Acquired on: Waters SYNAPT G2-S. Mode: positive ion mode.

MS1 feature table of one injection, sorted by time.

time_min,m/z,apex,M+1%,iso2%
9.90,870.656,3.2e2,-,-
9.91,524.451,2.6e3,-,-
9.91,514.535,7.1e2,-,-
9.91,507.365,5.8e2,-,-
9.91,523.339,4.0e2,-,-
9.91,789.637,3.5e2,-,-
9.91,551.339,3.2e2,-,-
9.91,801.692,3.0e2,-,-
9.93,419.374,2.2e3,-,-
9.98,149.024,2.4e3,-,-
9.98,548.424,1.9e3,49,-
9.98,824.765,8.2e2,-,-
9.98,776.623,6.8e2,-,-
9.98,539.910,6.3e2,37,-
9.98,677.511,5.5e2,34,-
9.98,848.770,3.9e2,65,-
9.98,823.756,3.4e2,-,-
9.98,598.625,3.4e2,-,-
9.98,732.584,3.1e2,-,-
9.99,347.315,5.5e2,-,-
9.99,489.290,5.4e2,-,-
9.99,621.368,4.0e2,-,-
9.99,701.527,3.8e2,-,-
9.99,354.285,3.4e2,-,-
9.99,684.574,3.2e2,-,-
9.99,830.671,3.1e2,-,-
10.01,827.641,5.3e2,-,-
10.01,1008.792,4.1e2,-,-
10.01,786.574,3.8e2,-,-
10.01,841.664,3.8e2,-,-
10.01,607.360,3.8e2,-,-
10.01,920.717,3.6e2,-,-
10.03,565.386,1.7e3,24,-
10.03,714.590,6.4e2,57,-
10.03,705.505,5.9e2,62,-
10.03,720.524,5.6e2,-,-
10.03,843.684,5.6e2,-,-
10.03,538.355,4.9e2,-,-
10.03,871.709,4.7e2,-,-
10.03,773.661,4.7e2,-,-
